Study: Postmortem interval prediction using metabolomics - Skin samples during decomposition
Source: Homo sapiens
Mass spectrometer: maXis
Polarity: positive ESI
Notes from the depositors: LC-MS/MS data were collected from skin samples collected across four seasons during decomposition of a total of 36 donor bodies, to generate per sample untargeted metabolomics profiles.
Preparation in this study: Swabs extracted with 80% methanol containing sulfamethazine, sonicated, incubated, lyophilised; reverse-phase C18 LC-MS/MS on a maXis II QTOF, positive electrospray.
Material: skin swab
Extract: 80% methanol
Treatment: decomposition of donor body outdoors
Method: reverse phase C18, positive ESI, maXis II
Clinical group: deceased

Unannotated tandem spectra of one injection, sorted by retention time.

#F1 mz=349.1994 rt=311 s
107.038 : 0.37
109.060 : 0.33
133.086 : 0.42
155.113 : 0.34
199.157 : 0.32
223.134 : 0.35
227.131 : 0.42
229.187 : 0.38
233.118 : 0.46
235.048 : 0.41
235.116 : 0.34
247.109 : 0.42
265.150 : 0.38
277.205 : 0.34
287.168 : 0.33
319.114 : 0.35
331.199 : 0.42
347.184 : 1.00

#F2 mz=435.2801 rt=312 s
119.082 : 0.38
121.037 : 0.41
121.067 : 0.29
130.096 : 0.38
153.088 : 0.29
167.062 : 0.33
189.094 : 0.29
226.096 : 0.32
233.077 : 0.35
261.100 : 0.49
267.151 : 0.37
280.238 : 0.30
321.178 : 0.29
351.151 : 0.31
417.259 : 0.79
433.067 : 0.40
433.242 : 1.00
433.292 : 0.57

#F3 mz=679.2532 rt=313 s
335.141 : 0.03
335.201 : 0.04
337.103 : 0.61
337.236 : 0.20
338.101 : 0.11
338.208 : 0.04
338.239 : 0.04
351.169 : 0.05
363.178 : 0.06
365.134 : 1.00
365.194 : 0.20
366.084 : 0.05
366.141 : 0.29
367.203 : 0.07
437.202 : 0.05
677.352 : 0.09
677.409 : 0.04
677.462 : 0.05

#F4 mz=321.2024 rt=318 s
91.050 : 0.08
97.049 : 0.07
99.078 : 0.08
141.088 : 0.06
145.081 : 0.08
147.028 : 0.07
167.034 : 0.07
167.072 : 0.05
193.099 : 0.07
197.173 : 0.06
203.143 : 0.05
209.056 : 0.08
225.022 : 0.07
263.118 : 0.06
277.176 : 0.08
305.154 : 0.05
319.189 : 0.16
321.200 : 1.00

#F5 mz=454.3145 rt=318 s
85.066 : 0.23
125.094 : 0.28
141.066 : 0.19
195.137 : 0.27
197.111 : 0.19
209.118 : 0.29
223.136 : 0.21
240.109 : 0.25
254.205 : 0.19
259.162 : 0.25
275.139 : 0.21
277.205 : 0.26
293.205 : 0.23
420.275 : 0.19
437.251 : 0.24
437.284 : 0.25
438.279 : 0.24
454.310 : 1.00

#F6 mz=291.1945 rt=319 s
95.082 : 0.89
109.101 : 0.53
133.092 : 0.49
137.048 : 0.49
161.094 : 0.62
175.114 : 0.53
177.127 : 0.75
188.124 : 0.48
193.105 : 0.78
193.201 : 0.81
195.204 : 0.43
211.203 : 0.99
213.189 : 0.42
247.202 : 0.47
257.196 : 0.44
275.191 : 1.00
287.111 : 0.62
289.154 : 0.53

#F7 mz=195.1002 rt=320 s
81.068 : 0.18
91.048 : 0.18
93.050 : 0.26
93.072 : 0.51
94.079 : 0.15
97.067 : 0.16
112.050 : 0.14
139.033 : 0.17
149.121 : 0.16
149.138 : 0.27
150.144 : 0.14
159.114 : 0.21
167.075 : 0.14
167.144 : 0.14
173.979 : 0.15
177.130 : 0.19
178.131 : 0.13
195.098 : 1.00

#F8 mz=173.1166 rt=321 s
101.052 : 0.16
109.101 : 1.00
156.108 : 0.16
159.073 : 0.31

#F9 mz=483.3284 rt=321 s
95.089 : 0.18
97.100 : 0.20
176.113 : 0.15
189.105 : 0.52
194.157 : 0.17
277.215 : 1.00
278.225 : 0.15
295.230 : 0.98
296.226 : 0.41
310.229 : 0.16
311.217 : 0.14
313.220 : 0.14
335.238 : 0.18
365.231 : 0.17
447.324 : 0.16
465.333 : 0.15
468.277 : 0.15
481.287 : 0.42

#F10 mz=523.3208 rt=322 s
97.064 : 0.07
193.119 : 0.08
198.084 : 0.08
223.119 : 0.07
267.125 : 0.07
287.147 : 0.06
317.204 : 0.10
335.222 : 0.19
469.331 : 0.07
503.336 : 0.08
505.284 : 0.09
505.321 : 0.08
507.340 : 0.09
520.256 : 0.10
520.328 : 0.12
521.220 : 0.10
521.302 : 1.00
523.327 : 0.90

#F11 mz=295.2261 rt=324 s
95.084 : 0.28
111.083 : 0.20
159.100 : 0.15
161.137 : 0.21
167.144 : 0.22
175.146 : 0.17
179.142 : 0.16
187.090 : 0.15
189.117 : 0.18
249.209 : 0.15
249.225 : 0.19
259.203 : 0.19
277.215 : 0.67
278.214 : 0.47
279.203 : 0.26
279.227 : 0.22
293.212 : 0.92
295.223 : 1.00

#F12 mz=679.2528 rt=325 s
149.061 : 0.04
259.067 : 0.04
335.212 : 0.04
337.103 : 0.76
338.109 : 0.13
363.150 : 0.05
363.202 : 0.12
364.213 : 0.04
365.137 : 1.00
365.193 : 0.13
365.221 : 0.09
366.140 : 0.16
366.193 : 0.07
367.134 : 0.05
367.203 : 0.07
367.235 : 0.07
677.341 : 0.04
677.416 : 0.03

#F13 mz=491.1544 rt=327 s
105.033 : 0.22
149.061 : 0.22
160.990 : 0.12
179.000 : 0.06
197.010 : 0.09
223.027 : 0.03
267.054 : 0.08
268.057 : 0.03
285.064 : 0.09
334.095 : 1.00
335.102 : 0.07
371.077 : 0.13
372.077 : 0.03
389.090 : 0.04
475.107 : 0.27
476.110 : 0.10
477.118 : 0.03
489.269 : 0.04

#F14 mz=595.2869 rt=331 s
267.163 : 0.05
273.085 : 0.05
279.129 : 0.05
279.156 : 0.08
282.135 : 0.07
282.164 : 0.05
283.145 : 0.09
335.216 : 0.07
337.102 : 1.00
338.111 : 0.29
339.101 : 0.07
359.121 : 0.05
406.180 : 0.05
592.316 : 0.06
592.396 : 0.06
593.336 : 0.16
593.359 : 0.16
593.432 : 0.05

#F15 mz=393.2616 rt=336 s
89.059 : 0.05
95.083 : 0.05
149.021 : 0.06
177.118 : 0.05
185.129 : 0.04
187.111 : 0.05
199.157 : 0.04
222.135 : 0.04
233.077 : 0.04
255.133 : 0.04
264.183 : 0.04
268.166 : 0.04
303.233 : 0.05
373.153 : 0.04
375.234 : 0.07
378.249 : 0.05
391.240 : 0.51
393.261 : 1.00

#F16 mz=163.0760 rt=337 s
89.043 : 0.13
105.003 : 0.09
105.024 : 0.23
106.037 : 0.15
107.075 : 0.10
163.073 : 1.00

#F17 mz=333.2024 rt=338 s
93.074 : 0.05
105.035 : 0.10
149.059 : 0.65
150.052 : 0.05
150.069 : 0.04
151.066 : 0.05
157.088 : 0.04
279.238 : 0.05
297.220 : 0.04
297.248 : 0.03
298.251 : 0.04
315.192 : 0.07
315.225 : 0.04
317.196 : 0.04
331.096 : 0.03
331.185 : 0.08
331.236 : 0.04
333.200 : 1.00

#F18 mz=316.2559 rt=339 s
105.034 : 0.10
121.102 : 0.03
141.127 : 0.12
149.059 : 1.00
150.063 : 0.17
173.114 : 0.05
175.096 : 0.06
233.230 : 0.05
261.220 : 0.03
279.231 : 0.29
280.233 : 0.06
297.206 : 0.04
297.242 : 0.12

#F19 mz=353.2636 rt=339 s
95.084 : 0.15
107.088 : 0.14
113.097 : 0.14
177.161 : 0.17
179.149 : 0.23
181.133 : 0.14
233.070 : 0.21
243.196 : 0.19
261.221 : 1.00
262.213 : 0.31
263.235 : 0.14
277.196 : 0.14
313.174 : 0.17
333.218 : 0.16
337.218 : 0.13
351.199 : 0.43
351.249 : 0.91
351.351 : 0.14

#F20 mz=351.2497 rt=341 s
105.062 : 0.05
149.133 : 0.05
151.115 : 0.10
165.127 : 0.07
174.989 : 0.05
177.127 : 0.09
195.096 : 0.07
199.148 : 0.05
231.214 : 0.05
233.097 : 0.06
241.189 : 0.07
261.214 : 0.07
277.210 : 0.39
278.212 : 0.06
283.033 : 0.05
349.187 : 0.06
349.235 : 0.09
351.249 : 1.00

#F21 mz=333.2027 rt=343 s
91.043 : 0.06
105.033 : 0.12
131.021 : 0.05
149.059 : 1.00
150.064 : 0.17
153.131 : 0.04
172.107 : 0.06
175.070 : 0.06
233.121 : 0.06
237.097 : 0.05
239.227 : 0.06
279.220 : 0.07
283.173 : 0.05
297.164 : 0.04
315.030 : 0.08
331.193 : 0.16
331.226 : 0.07
333.199 : 0.92

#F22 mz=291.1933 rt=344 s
97.064 : 0.04
99.083 : 0.05
109.105 : 0.05
110.100 : 0.05
119.085 : 0.04
131.080 : 0.03
141.098 : 0.04
163.120 : 0.04
185.138 : 0.04
204.045 : 0.04
209.119 : 0.04
220.105 : 0.04
231.091 : 0.04
231.206 : 0.04
255.228 : 0.04
263.190 : 0.04
275.191 : 0.08
291.191 : 1.00

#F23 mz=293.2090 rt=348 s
95.044 : 0.07
95.088 : 0.06
107.042 : 0.09
151.114 : 0.10
165.086 : 0.11
169.098 : 0.08
173.130 : 0.09
175.108 : 0.06
189.108 : 0.11
193.107 : 0.08
193.132 : 0.07
249.210 : 0.06
251.871 : 0.06
275.192 : 0.23
277.219 : 0.21
291.132 : 0.07
291.195 : 0.28
293.207 : 1.00

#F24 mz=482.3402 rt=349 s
91.056 : 0.25
95.042 : 0.30
177.126 : 0.27
201.990 : 0.27
238.189 : 0.25
278.230 : 0.25
293.213 : 0.26
295.237 : 0.27
308.231 : 0.27
338.235 : 0.35
428.302 : 0.24
446.304 : 0.24
463.253 : 0.26
465.319 : 0.61
479.255 : 0.29
479.321 : 0.26
480.299 : 0.66
482.338 : 1.00

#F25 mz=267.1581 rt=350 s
97.028 : 0.07
98.986 : 0.04
99.045 : 0.05
119.078 : 0.04
136.992 : 0.05
141.121 : 0.06
145.100 : 0.07
185.161 : 0.05
209.122 : 0.04
211.059 : 0.04
211.111 : 0.04
223.144 : 0.04
223.201 : 0.22
231.180 : 0.05
249.141 : 0.12
249.230 : 0.07
263.066 : 0.05
267.156 : 1.00

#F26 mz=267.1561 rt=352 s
83.063 : 0.09
99.080 : 0.06
111.111 : 0.07
114.059 : 0.07
121.102 : 0.05
161.119 : 0.06
165.127 : 0.06
167.144 : 0.09
181.044 : 0.09
183.174 : 0.09
197.161 : 0.06
205.185 : 0.08
209.104 : 0.06
231.206 : 0.16
249.220 : 0.13
251.198 : 0.11
265.131 : 0.07
267.156 : 1.00

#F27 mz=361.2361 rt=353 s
111.114 : 0.14
160.967 : 0.12
163.052 : 0.13
163.078 : 1.00
164.075 : 0.54
167.048 : 0.15
175.140 : 0.10
195.180 : 0.11
199.099 : 0.11
224.992 : 0.11
235.246 : 0.17
257.152 : 0.21
275.129 : 0.17
317.195 : 0.23
321.023 : 0.12
341.224 : 0.16
341.310 : 0.11
359.221 : 0.12

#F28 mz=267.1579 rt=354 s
95.087 : 0.06
111.085 : 0.08
119.089 : 0.06
170.978 : 0.10
171.138 : 0.06
197.142 : 0.04
205.202 : 0.06
207.124 : 0.07
211.106 : 0.06
222.198 : 0.05
247.084 : 0.06
249.013 : 0.06
249.131 : 0.07
249.189 : 0.13
249.226 : 0.05
250.233 : 0.06
251.195 : 0.15
267.155 : 1.00

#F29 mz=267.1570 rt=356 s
97.067 : 0.11
165.067 : 0.08
171.142 : 0.07
175.114 : 0.07
189.096 : 0.05
191.102 : 0.07
193.128 : 0.04
195.104 : 0.07
207.143 : 0.06
231.215 : 0.17
233.172 : 0.07
233.190 : 0.06
249.123 : 0.04
249.190 : 0.09
249.219 : 0.13
265.224 : 0.07
265.254 : 0.04
267.156 : 1.00

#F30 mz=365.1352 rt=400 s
89.063 : 0.02
95.085 : 0.02
99.105 : 0.02
131.070 : 0.03
133.087 : 0.03
135.090 : 0.02
177.023 : 0.02
177.116 : 0.06
195.120 : 0.11
196.108 : 0.02
203.156 : 0.02
257.246 : 0.02
302.310 : 0.02
319.176 : 0.02
362.717 : 0.02
363.098 : 0.02
363.303 : 0.11
365.131 : 1.00

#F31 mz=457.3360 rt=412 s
103.037 : 0.16
110.086 : 0.16
145.102 : 0.19
147.092 : 0.16
165.086 : 0.18
170.067 : 0.16
207.160 : 0.19
229.151 : 0.24
230.147 : 0.17
230.168 : 0.24
233.151 : 0.17
235.194 : 0.21
267.137 : 0.18
395.314 : 0.23
439.345 : 0.24
455.282 : 0.22
455.334 : 0.91
455.342 : 1.00

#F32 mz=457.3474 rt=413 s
95.087 : 0.02
121.103 : 0.04
179.132 : 0.02
189.161 : 0.08
203.127 : 0.02
207.171 : 0.05
211.103 : 0.02
229.156 : 0.06
233.133 : 0.02
233.155 : 0.02
241.187 : 0.02
247.149 : 0.03
251.143 : 0.02
277.132 : 0.02
437.319 : 0.02
455.301 : 0.04
455.343 : 0.17
457.351 : 1.00

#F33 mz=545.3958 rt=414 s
99.082 : 0.02
109.055 : 0.03
123.091 : 0.03
165.123 : 0.02
166.173 : 0.03
183.097 : 0.02
227.123 : 0.03
233.073 : 0.04
234.053 : 0.02
255.212 : 0.02
315.249 : 0.02
337.101 : 0.31
338.102 : 0.04
475.308 : 0.03
542.624 : 0.02
543.346 : 0.02
543.387 : 0.08
545.399 : 1.00

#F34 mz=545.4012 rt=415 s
161.121 : 0.02
220.122 : 0.03
221.115 : 0.03
233.084 : 0.04
239.157 : 0.03
245.153 : 0.04
254.143 : 0.02
317.190 : 0.03
319.195 : 0.03
337.107 : 0.27
338.087 : 0.02
449.367 : 0.02
487.359 : 0.04
525.365 : 0.03
526.159 : 0.02
543.325 : 0.04
543.385 : 0.05
545.400 : 1.00

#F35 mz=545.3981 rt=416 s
121.103 : 0.02
175.146 : 0.03
227.129 : 0.04
233.070 : 0.05
249.136 : 0.02
250.142 : 0.02
261.112 : 0.06
329.210 : 0.03
331.190 : 0.02
337.105 : 0.32
338.070 : 0.02
338.111 : 0.10
487.317 : 0.02
487.361 : 0.04
527.370 : 0.02
543.321 : 0.02
543.369 : 0.05
545.400 : 1.00

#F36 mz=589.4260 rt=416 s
95.086 : 0.02
97.047 : 0.02
97.107 : 0.02
128.062 : 0.02
149.055 : 0.02
233.081 : 0.02
279.116 : 0.02
287.156 : 0.02
289.185 : 0.02
337.108 : 0.04
339.103 : 0.02
365.139 : 0.03
461.254 : 0.02
568.400 : 0.02
569.355 : 0.02
587.348 : 0.03
587.408 : 0.03
589.426 : 1.00

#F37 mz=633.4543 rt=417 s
307.073 : 0.02
311.256 : 0.04
317.181 : 0.03
317.224 : 0.02
319.141 : 0.03
319.292 : 0.02
323.256 : 0.02
337.102 : 0.09
347.264 : 0.02
365.146 : 0.02
520.322 : 0.02
537.363 : 0.02
630.237 : 0.03
631.251 : 0.02
631.364 : 0.04
631.424 : 0.10
631.442 : 0.09
633.452 : 1.00

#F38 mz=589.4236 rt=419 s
133.094 : 0.03
163.070 : 0.03
169.133 : 0.04
203.178 : 0.04
223.088 : 0.04
247.096 : 0.04
249.150 : 0.03
275.130 : 0.03
277.174 : 0.06
307.198 : 0.06
311.257 : 0.06
323.174 : 0.04
337.097 : 0.06
365.140 : 0.04
448.258 : 0.03
587.339 : 0.09
587.385 : 0.07
589.431 : 1.00

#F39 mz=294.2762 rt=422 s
91.059 : 0.48
95.084 : 0.44
109.047 : 0.42
109.100 : 0.63
128.102 : 0.54
139.118 : 0.54
149.133 : 0.57
151.111 : 0.50
160.123 : 0.55
161.134 : 0.82
163.149 : 0.34
171.133 : 0.32
184.165 : 0.88
212.198 : 0.46
251.152 : 0.37
253.127 : 0.31
277.213 : 1.00
292.267 : 0.45

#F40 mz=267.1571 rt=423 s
95.084 : 0.02
195.144 : 0.05
205.188 : 0.06
208.832 : 0.03
208.979 : 0.02
219.189 : 0.04
237.224 : 0.04
249.150 : 0.13
251.174 : 0.04
265.104 : 0.04
265.141 : 0.06
265.249 : 0.03
267.155 : 1.00

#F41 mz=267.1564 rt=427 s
97.103 : 0.04
129.079 : 0.03
150.098 : 0.06
203.156 : 0.04
223.123 : 0.04
224.081 : 0.04
237.220 : 0.06
249.120 : 0.03
249.148 : 0.14
250.154 : 0.02
251.141 : 0.03
251.207 : 0.03
260.030 : 0.02
265.138 : 0.07
265.260 : 0.03
267.155 : 1.00

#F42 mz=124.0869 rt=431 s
93.065 : 0.22
124.086 : 1.00

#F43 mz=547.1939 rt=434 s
143.165 : 0.04
188.114 : 0.04
191.179 : 0.05
233.082 : 0.07
235.135 : 0.05
260.165 : 0.04
266.146 : 0.04
267.109 : 0.04
289.243 : 0.04
337.063 : 0.23
337.105 : 1.00
338.111 : 0.15
340.119 : 0.05
352.229 : 0.04
519.401 : 0.04
527.371 : 0.07
545.327 : 0.15
545.399 : 0.45

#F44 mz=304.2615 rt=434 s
93.072 : 0.11
105.067 : 0.06
112.089 : 0.09
113.139 : 0.15
135.111 : 0.09
151.158 : 0.06
161.104 : 0.14
167.095 : 0.09
178.155 : 0.07
201.136 : 0.08
207.134 : 0.09
253.069 : 0.09
289.277 : 0.06
304.259 : 1.00

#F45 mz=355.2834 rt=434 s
98.990 : 0.17
129.077 : 0.06
149.101 : 0.10
155.104 : 0.11
173.119 : 0.10
222.052 : 0.12
245.158 : 0.13
265.251 : 0.10
267.175 : 0.08
310.283 : 0.11
331.230 : 0.12
331.302 : 0.24
346.332 : 0.15
348.246 : 0.07
353.108 : 0.08
353.256 : 0.09
353.305 : 0.10
355.279 : 1.00

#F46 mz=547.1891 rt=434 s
140.039 : 0.04
213.059 : 0.05
233.078 : 0.18
234.075 : 0.08
235.083 : 0.05
260.126 : 0.05
267.163 : 0.06
275.244 : 0.05
337.018 : 0.06
337.102 : 1.00
338.105 : 0.20
339.116 : 0.12
471.303 : 0.05
505.321 : 0.05
528.403 : 0.06
544.361 : 0.07
545.388 : 0.28
545.405 : 0.28

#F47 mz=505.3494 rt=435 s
137.092 : 0.07
143.096 : 0.07
177.041 : 0.05
181.130 : 0.07
219.117 : 0.11
221.093 : 0.06
231.133 : 0.06
233.076 : 0.07
265.140 : 0.06
267.146 : 0.09
312.226 : 0.07
337.111 : 0.06
392.281 : 0.06
473.302 : 0.08
502.381 : 0.14
503.271 : 0.11
503.326 : 0.12
505.349 : 1.00

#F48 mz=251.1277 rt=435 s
109.062 : 0.16
109.095 : 0.04
161.133 : 0.17
169.099 : 0.18
205.173 : 0.14
249.131 : 0.15
251.125 : 1.00

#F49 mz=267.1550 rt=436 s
123.072 : 0.17
164.041 : 0.21
209.105 : 0.31
233.223 : 0.36
249.153 : 1.00

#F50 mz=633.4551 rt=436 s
171.078 : 0.05
233.120 : 0.05
235.195 : 0.05
291.166 : 0.06
335.221 : 0.05
337.101 : 0.29
338.102 : 0.08
363.192 : 0.05
367.338 : 0.05
375.176 : 0.06
377.036 : 0.05
380.204 : 0.05
393.282 : 0.05
529.283 : 0.05
599.411 : 0.05
631.356 : 0.07
631.408 : 0.14
633.457 : 1.00

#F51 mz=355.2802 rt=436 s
89.022 : 0.08
114.058 : 0.08
163.081 : 0.10
163.146 : 0.06
233.081 : 0.08
248.218 : 0.07
263.196 : 0.06
274.110 : 0.08
281.251 : 0.08
313.276 : 0.09
320.249 : 0.07
331.307 : 0.20
338.314 : 0.06
339.242 : 0.06
353.183 : 0.10
353.284 : 0.07
353.310 : 0.06
355.278 : 1.00

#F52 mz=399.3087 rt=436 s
152.060 : 0.10
171.110 : 0.10
175.141 : 0.08
187.149 : 0.12
219.132 : 0.08
243.157 : 0.09
243.213 : 0.05
271.075 : 0.06
271.167 : 0.10
287.233 : 0.06
295.137 : 0.08
321.294 : 0.06
337.096 : 0.06
339.104 : 0.05
384.227 : 0.06
397.290 : 0.07
397.346 : 0.08
399.308 : 1.00

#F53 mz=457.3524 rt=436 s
113.098 : 0.06
137.136 : 0.05
176.124 : 0.07
211.207 : 0.04
237.210 : 0.04
273.252 : 0.05
282.219 : 0.07
293.277 : 0.05
299.182 : 0.05
421.342 : 0.10
422.355 : 0.07
430.306 : 0.05
437.340 : 0.13
439.360 : 0.22
440.360 : 0.11
455.193 : 0.05
455.350 : 1.00
457.356 : 0.49

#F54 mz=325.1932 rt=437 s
139.096 : 0.10
153.077 : 0.04
180.149 : 0.08
195.165 : 0.06
199.175 : 0.07
209.170 : 0.04
211.235 : 0.02
241.204 : 0.07
256.203 : 0.11
257.133 : 0.11
263.219 : 0.09
265.038 : 0.08
291.262 : 0.12
303.278 : 0.09
323.190 : 0.15
325.196 : 1.00

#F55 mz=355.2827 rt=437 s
99.115 : 0.10
153.102 : 0.11
219.013 : 0.11
230.140 : 0.09
231.147 : 0.09
232.088 : 0.09
250.168 : 0.09
265.252 : 0.16
279.222 : 0.11
284.168 : 0.10
289.152 : 0.09
331.298 : 0.32
332.299 : 0.13
339.302 : 0.12
349.295 : 0.11
353.068 : 0.13
353.278 : 0.20
355.279 : 1.00

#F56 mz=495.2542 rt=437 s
101.060 : 0.08
117.092 : 0.10
137.086 : 0.08
167.078 : 0.08
195.098 : 0.07
217.087 : 0.11
233.081 : 0.08
283.154 : 0.07
295.232 : 0.09
337.100 : 0.08
352.291 : 0.08
363.126 : 0.07
379.232 : 0.07
439.200 : 0.10
479.412 : 0.07
493.269 : 0.09
493.357 : 0.20
495.254 : 1.00

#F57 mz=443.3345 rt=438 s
85.100 : 0.13
97.099 : 0.13
135.081 : 0.11
163.081 : 0.12
167.113 : 0.15
227.139 : 0.13
233.035 : 0.18
233.076 : 0.47
247.162 : 0.11
269.159 : 0.11
273.164 : 0.12
281.236 : 0.16
283.202 : 0.13
302.185 : 0.11
381.322 : 0.12
427.353 : 0.21
441.321 : 0.34
443.331 : 1.00

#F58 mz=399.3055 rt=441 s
93.012 : 0.07
100.082 : 0.12
167.107 : 0.08
170.122 : 0.08
193.126 : 0.06
213.945 : 0.06
286.216 : 0.07
291.201 : 0.10
296.675 : 0.03
315.111 : 0.04
332.412 : 0.03
343.266 : 0.06
378.262 : 0.06
381.321 : 0.06
397.171 : 0.09
397.266 : 0.04
397.318 : 0.07
399.307 : 1.00

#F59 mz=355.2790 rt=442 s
118.089 : 0.18
129.076 : 0.08
195.175 : 0.11
238.210 : 0.07
265.249 : 0.08
315.247 : 0.07
321.216 : 0.08
331.294 : 0.16
331.320 : 0.09
332.288 : 0.15
332.314 : 0.07
335.302 : 0.06
338.262 : 0.06
339.282 : 0.08
339.315 : 0.07
349.300 : 0.07
353.182 : 0.07
355.278 : 1.00

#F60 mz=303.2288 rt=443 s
107.068 : 1.00
139.145 : 0.58
243.137 : 0.48
264.061 : 0.44

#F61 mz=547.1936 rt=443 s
113.083 : 0.06
175.134 : 0.05
177.103 : 0.05
186.982 : 0.06
215.133 : 0.04
217.176 : 0.05
231.100 : 0.04
233.079 : 0.15
235.088 : 0.06
261.113 : 0.06
264.988 : 0.05
300.145 : 0.06
337.105 : 1.00
338.108 : 0.37
339.105 : 0.06
344.228 : 0.05
545.385 : 0.13
545.414 : 0.15

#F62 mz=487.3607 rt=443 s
137.135 : 0.24
161.125 : 0.17
185.123 : 0.27
193.184 : 0.17
225.096 : 0.20
233.068 : 0.32
233.087 : 0.20
241.108 : 0.19
261.095 : 0.40
277.121 : 0.19
317.221 : 0.22
357.163 : 0.18
369.237 : 0.29
468.385 : 0.21
471.342 : 0.22
485.261 : 0.18
485.331 : 0.48
487.365 : 1.00

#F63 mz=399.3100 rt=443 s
125.057 : 0.54
169.113 : 0.44
172.035 : 0.37
181.084 : 0.56
183.129 : 0.58
197.199 : 0.41
215.019 : 0.45
237.216 : 0.47
266.153 : 0.44
287.142 : 0.40
325.221 : 0.56
337.113 : 0.45
380.334 : 0.55
384.285 : 0.40
397.193 : 0.38
397.268 : 0.61
397.308 : 0.42
397.343 : 1.00

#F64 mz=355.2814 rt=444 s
111.117 : 0.03
113.127 : 0.08
163.103 : 0.09
193.146 : 0.04
205.161 : 0.10
273.046 : 0.10
274.982 : 0.02
301.289 : 0.05
302.275 : 0.04
313.287 : 0.06
331.159 : 0.06
331.300 : 0.32
337.263 : 0.05
349.315 : 0.04
353.215 : 0.05
353.244 : 0.05
353.277 : 0.08
355.279 : 1.00

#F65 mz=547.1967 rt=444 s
193.113 : 0.04
205.113 : 0.06
233.052 : 0.06
233.077 : 0.12
234.046 : 0.04
261.118 : 0.04
337.100 : 1.00
338.072 : 0.05
338.111 : 0.31
339.083 : 0.04
392.154 : 0.05
401.244 : 0.05
509.328 : 0.05
509.419 : 0.04
529.311 : 0.04
544.838 : 0.04
545.183 : 0.04
545.378 : 0.15

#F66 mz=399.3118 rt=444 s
189.102 : 0.06
196.067 : 0.07
211.201 : 0.04
259.167 : 0.05
267.184 : 0.09
271.084 : 0.07
273.198 : 0.05
299.166 : 0.04
304.180 : 0.04
337.094 : 0.06
338.124 : 0.04
339.113 : 0.05
341.247 : 0.05
376.927 : 0.05
379.327 : 0.07
380.276 : 0.04
397.289 : 0.17
399.308 : 1.00

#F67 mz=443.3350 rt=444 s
110.103 : 0.05
161.100 : 0.06
163.148 : 0.13
171.107 : 0.07
177.015 : 0.05
233.072 : 0.15
234.080 : 0.09
281.152 : 0.06
316.110 : 0.06
325.250 : 0.06
347.161 : 0.06
357.290 : 0.06
371.162 : 0.06
380.209 : 0.06
417.329 : 0.06
441.321 : 0.10
441.375 : 0.08
443.336 : 1.00

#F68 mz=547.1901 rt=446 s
105.958 : 0.04
163.139 : 0.04
192.189 : 0.05
215.125 : 0.07
233.079 : 0.15
234.082 : 0.06
262.258 : 0.04
292.937 : 0.04
305.159 : 0.06
334.236 : 0.04
337.034 : 0.06
337.104 : 1.00
338.113 : 0.12
365.145 : 0.05
384.294 : 0.04
426.390 : 0.04
544.480 : 0.04
545.406 : 0.06

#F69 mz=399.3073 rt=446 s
167.036 : 0.12
178.176 : 0.14
185.135 : 0.07
201.084 : 0.06
223.132 : 0.09
249.727 : 0.03
253.226 : 0.12
255.207 : 0.22
263.229 : 0.10
332.077 : 0.03
382.282 : 0.07
382.353 : 0.09
383.236 : 0.08
397.301 : 0.19
397.399 : 0.02
399.309 : 1.00

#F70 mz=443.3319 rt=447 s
111.085 : 0.07
185.105 : 0.07
189.155 : 0.07
229.182 : 0.07
233.083 : 0.08
234.086 : 0.09
236.113 : 0.09
241.181 : 0.07
315.074 : 0.08
327.163 : 0.08
381.253 : 0.08
389.163 : 0.08
409.321 : 0.10
423.275 : 0.09
423.325 : 0.12
424.346 : 0.11
441.333 : 0.17
443.336 : 1.00

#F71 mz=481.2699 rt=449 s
99.115 : 0.15
123.078 : 0.14
171.118 : 0.25
195.072 : 0.15
207.086 : 0.19
261.085 : 0.14
263.248 : 0.17
321.227 : 0.18
323.217 : 0.16
353.227 : 0.21
357.199 : 0.17
384.266 : 0.15
443.348 : 0.16
462.285 : 0.16
465.345 : 0.22
479.262 : 0.54
479.344 : 0.17
481.275 : 1.00

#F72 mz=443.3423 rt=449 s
96.088 : 0.18
97.052 : 0.17
175.137 : 0.14
176.957 : 0.20
185.131 : 0.14
191.182 : 0.15
200.068 : 0.14
201.171 : 0.14
233.078 : 1.00
241.028 : 0.16
259.036 : 0.16
313.246 : 0.20
423.260 : 0.18
423.330 : 0.16
424.378 : 0.15
425.290 : 0.15
441.330 : 0.24
441.367 : 0.16

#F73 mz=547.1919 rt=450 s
155.096 : 0.06
167.073 : 0.04
170.127 : 0.05
179.111 : 0.04
203.184 : 0.07
215.133 : 0.04
233.023 : 0.05
233.066 : 0.14
234.085 : 0.06
265.113 : 0.05
267.122 : 0.05
307.942 : 0.04
337.104 : 1.00
338.109 : 0.28
348.210 : 0.04
377.234 : 0.06
545.287 : 0.09
545.362 : 0.15

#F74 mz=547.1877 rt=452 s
95.083 : 0.06
157.090 : 0.05
231.111 : 0.07
233.075 : 0.04
234.087 : 0.05
239.115 : 0.06
271.164 : 0.05
337.046 : 0.08
337.104 : 1.00
338.104 : 0.32
339.106 : 0.04
339.124 : 0.05
356.248 : 0.06
439.366 : 0.05
487.260 : 0.05
529.427 : 0.04
545.335 : 0.07
545.413 : 0.11
